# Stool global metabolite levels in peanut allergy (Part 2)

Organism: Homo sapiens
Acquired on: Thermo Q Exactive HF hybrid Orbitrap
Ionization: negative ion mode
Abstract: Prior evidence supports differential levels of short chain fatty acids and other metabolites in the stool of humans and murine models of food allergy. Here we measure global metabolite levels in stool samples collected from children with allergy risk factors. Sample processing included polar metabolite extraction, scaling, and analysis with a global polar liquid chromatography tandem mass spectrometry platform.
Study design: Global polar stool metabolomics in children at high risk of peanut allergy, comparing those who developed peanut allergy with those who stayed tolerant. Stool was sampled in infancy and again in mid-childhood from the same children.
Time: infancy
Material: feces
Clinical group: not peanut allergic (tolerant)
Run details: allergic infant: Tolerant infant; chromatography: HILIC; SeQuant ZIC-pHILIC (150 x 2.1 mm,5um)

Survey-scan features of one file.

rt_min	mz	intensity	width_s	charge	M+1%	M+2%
10.72	184.9675	4.4e4	31	-	-	-
10.72	114.0551	4.1e4	22	-	-	-
10.72	129.0915	3.5e4	17	-	-	-
10.74	220.0281	1.7e5	13	1	7	-
10.74	176.0560	9.4e4	22	-	-	-
10.74	172.9573	7.1e4	34	-	-	-
10.74	386.0937	5.2e4	22	1	19	-
10.74	230.0125	3.1e4	15	-	-	-
10.74	134.9605	2.9e4	14	-	-	-
10.76	237.0613	9.4e4	27	-	-	-
10.76	145.0500	6.0e4	22	-	-	-
10.76	122.9669	6.0e4	17	-	-	-
10.76	111.0191	3.1e4	21	-	-	-
10.78	101.0234	1.4e5	33	-	-	-
10.80	284.1251	7.3e4	17	1	12	-
10.80	165.0188	6.0e4	7	-	-	-
10.80	103.9979	4.7e4	27	-	-	-
10.80	156.9427	3.0e4	9	-	-	-
10.80	220.0457	3.0e4	13	-	-	-
10.83	112.9869	1.4e5	10	-	-	-
10.83	213.0400	4.2e4	17	-	-	-
10.83	129.0551	3.7e4	21	-	-	-
10.83	135.0444	2.8e4	14	-	-	-
10.85	247.0455	4.7e4	16	-	-	-
10.87	190.0353	4.0e4	16	-	-	-
10.87	90.0267	3.8e4	32	-	-	-
10.89	113.0235	6.8e4	19	-	-	-
10.89	231.0984	5.1e4	20	-	-	-
10.89	209.0663	4.4e4	20	-	-	-
10.89	122.9669	4.1e4	7	-	-	-
10.89	74.9926	3.8e4	13	-	-	-
10.91	255.0721	9.0e4	23	1	13	-
10.91	303.1247	6.8e4	14	-	-	-
10.91	251.0770	5.1e4	49	-	-	-
10.91	172.9576	3.5e4	13	-	-	-
10.93	192.0361	4.6e4	24	-	-	-
10.93	143.0706	4.5e4	17	-	-	-
10.93	115.0392	3.9e4	11	-	-	-
10.93	155.0092	3.4e4	15	-	-	-
10.93	239.0770	2.9e4	19	-	-	-
10.96	71.0127	5.8e4	47	-	-	-
10.96	271.1022	3.5e4	9	-	-	-
10.98	232.0823	6.5e4	14	-	-	-
10.98	105.9350	3.8e4	14	-	-	-
10.98	162.0694	3.3e4	13	-	-	-
10.98	111.0191	3.2e4	28	-	-	-
10.98	316.1244	3.2e4	9	-	-	-
10.98	126.0164	3.1e4	13	-	-	-
11.01	117.0185	8.0e4	13	-	-	-
11.01	305.0958	2.9e4	15	-	-	-
11.03	227.0227	1.4e5	15	-	-	-
11.03	164.9799	1.2e5	7	-	-	-
11.03	218.0665	1.2e5	18	-	-	-
11.03	343.1363	7.5e4	15	-	-	-
11.03	334.1257	5.7e4	12	-	-	-
11.03	92.0206	4.9e4	24	-	-	-
11.03	94.9959	4.8e4	15	-	-	-
11.03	291.0721	4.3e4	22	-	-	-
11.03	161.0810	4.0e4	14	-	-	-
11.03	93.0176	3.6e4	20	-	-	-
11.03	194.9785	3.1e4	14	-	-	-
11.03	159.0657	3.0e4	9	-	-	-
11.03	142.0502	3.0e4	14	-	-	-
11.03	836.2021	2.9e4	15	-	-	-
11.03	278.0624	2.9e4	23	-	-	-
11.03	91.0364	2.9e4	20	-	-	-
11.03	95.9751	2.9e4	9	-	-	-
11.06	88.0537	1.8e5	9	-	-	-
11.06	208.0458	1.6e5	12	-	-	-
11.06	165.0562	9.9e4	12	-	-	-
11.06	114.0552	5.5e4	33	-	-	-
11.06	230.0666	3.7e4	20	-	-	-
11.06	99.0441	3.7e4	19	-	-	-
11.06	312.0546	3.4e4	16	-	-	-
11.06	153.0467	3.0e4	14	-	-	-
11.08	105.0005	7.9e4	16	-	-	-
11.08	256.0937	5.6e4	22	-	-	-
11.08	88.0066	4.4e4	13	-	-	-
11.08	89.0362	4.3e4	6	-	-	-
11.08	98.9659	3.9e4	23	-	-	-
11.08	202.0827	3.7e4	15	-	-	-
11.08	99.0442	3.0e4	14	-	-	-
11.08	91.0054	3.0e4	39	-	-	-
11.11	196.0280	1.7e5	23	-	-	-
11.11	387.1559	7.2e4	15	-	-	-
11.11	436.1650	6.5e4	16	-	-	-
11.11	410.1238	5.7e4	15	-	-	-
11.11	130.4138	5.1e4	6	-	-	-
11.11	129.7097	4.9e4	8	3	22	-
11.11	94.9628	4.9e4	21	-	-	-
11.11	89.0081	4.6e4	20	-	-	-
11.11	153.0551	3.1e4	6	-	-	-
11.11	134.9604	3.1e4	23	-	-	-
11.11	89.0386	3.1e4	14	-	-	-
11.11	545.2523	2.9e4	13	-	-	-
11.13	116.0708	1.1e5	9	-	-	-
11.13	367.1051	8.6e4	14	-	-	-
11.13	113.0234	7.6e4	19	-	-	-
11.13	105.0001	5.5e4	14	-	-	-
11.13	220.0460	5.5e4	14	-	-	-
11.13	323.0983	5.2e4	6	-	-	-
11.13	654.3399	4.7e4	8	-	-	-
11.13	163.0241	4.0e4	16	-	-	-
11.13	170.0414	3.8e4	16	-	-	-
11.13	236.0596	3.5e4	13	-	-	-
11.13	299.0784	3.4e4	9	-	-	-
11.13	413.1300	3.3e4	17	-	-	-
11.13	199.0759	2.8e4	9	-	-	-
11.16	165.0574	1.3e5	17	-	-	-
11.16	186.0192	9.4e4	16	-	-	-
11.16	135.0443	4.4e4	24	-	-	-
11.16	170.0421	4.0e4	7	-	-	-
11.16	161.0822	3.9e4	17	-	-	-
11.16	262.1286	3.4e4	12	-	-	-
11.16	523.2704	3.4e4	10	-	-	-
11.16	124.0395	3.2e4	10	-	-	-
11.18	310.1254	1.7e5	17	-	-	-
11.18	90.0267	6.1e4	38	-	-	-
11.18	96.9763	4.8e4	24	-	-	-
11.18	279.0719	4.3e4	14	-	-	-
11.18	119.0340	4.2e4	6	-	-	-
11.18	174.9852	3.8e4	19	-	-	-
11.18	260.0886	3.1e4	16	-	-	-
11.18	418.0981	2.9e4	7	-	-	-
11.18	256.2357	2.8e4	7	-	-	-
11.20	117.0183	7.9e4	12	-	-	-
11.20	92.0206	6.2e4	8	-	-	-
11.20	103.9979	6.1e4	27	-	-	-
11.20	143.0707	4.8e4	45	-	-	-
11.20	177.0397	4.5e4	15	-	-	-
11.20	80.9640	4.3e4	27	-	-	-
11.20	93.0000	4.2e4	11	-	-	-
11.20	408.1844	3.5e4	8	-	-	-
11.20	246.0438	3.5e4	14	-	-	-
11.20	164.0711	3.2e4	14	-	-	-
11.20	160.0608	3.0e4	8	-	-	-
11.20	103.0391	2.9e4	5	-	-	-
11.23	143.1070	1.8e5	76	1	14	-
11.23	299.0971	1.1e5	11	1	9	-
11.23	227.1146	1.0e5	15	-	-	-
11.23	305.0876	9.3e4	14	-	-	-
11.23	92.0463	8.8e4	18	-	-	-
11.23	326.1088	8.1e4	11	-	-	-
11.23	129.0551	5.0e4	22	-	-	-
11.23	115.0388	4.8e4	10	-	-	-
11.23	114.0551	4.2e4	11	-	-	-
11.23	147.0292	3.3e4	50	-	-	-
11.23	199.0242	3.0e4	22	-	-	-
11.23	361.0539	2.9e4	13	-	-	-
11.25	92.0465	9.9e4	16	-	-	-
11.25	164.9791	5.6e4	14	-	-	-
11.25	208.0611	3.0e4	8	-	-	-
11.27	146.0765	1.5e5	9	-	-	-
11.27	189.0762	1.0e5	14	-	-	-
11.27	293.0990	5.8e4	12	-	-	-
11.27	323.0620	5.7e4	19	-	-	-
11.27	218.0669	4.6e4	24	-	-	-
11.27	386.1456	4.0e4	7	-	-	-
11.30	85.0284	1.7e5	12	-	-	-
11.30	102.0550	1.5e5	18	-	-	-
11.30	277.0586	9.5e4	11	-	-	-
11.30	293.0422	8.6e4	11	-	-	-
11.30	209.0120	7.7e4	12	-	-	-
11.30	101.0233	7.3e4	44	-	-	-
11.30	145.0610	6.0e4	4	-	-	-
11.30	221.0660	5.9e4	13	-	-	-
11.30	325.0774	5.2e4	27	-	-	-
11.30	189.0399	4.2e4	13	-	-	-
11.30	79.9556	3.9e4	4	-	-	-
11.30	147.0422	3.0e4	11	-	-	-
11.30	171.1020	2.8e4	9	-	-	-
11.32	116.0708	1.2e5	11	-	-	-
11.32	113.0235	5.7e4	18	-	-	-
11.32	215.1146	4.5e4	11	-	-	-
11.32	352.1291	3.9e4	5	-	-	-
11.32	202.0026	3.0e4	8	-	-	-
11.32	255.0767	2.9e4	8	-	-	-
11.32	511.1603	2.9e4	5	-	-	-
11.34	146.0138	1.3e5	11	-	-	-
11.34	507.1497	9.5e4	15	-	-	-
11.34	235.0455	7.0e4	21	-	-	-
11.34	119.0341	5.0e4	12	-	-	-
11.34	206.0383	4.1e4	11	-	-	-
11.36	304.0708	1.8e5	19	-	-	-
11.36	125.0057	1.3e5	5	-	-	-
11.36	103.9980	7.1e4	16	-	-	-
11.36	123.9014	6.7e4	10	-	-	-
11.36	92.0205	4.9e4	17	-	-	-
11.36	89.0384	4.7e4	16	-	-	-
11.36	260.0774	3.7e4	11	-	-	-
11.36	190.0175	3.6e4	16	-	-	-
11.36	473.1682	3.1e4	6	-	-	-
11.36	244.0823	3.0e4	14	-	-	-
11.38	188.1024	1.0e5	12	-	-	-
11.38	151.0393	5.9e4	60	-	-	-
11.38	129.0912	4.6e4	24	-	-	-
11.38	114.0552	4.5e4	16	-	-	-
11.38	93.0003	4.4e4	31	-	-	-
11.38	170.0450	3.8e4	16	-	-	-
11.38	267.0987	3.3e4	5	-	-	-
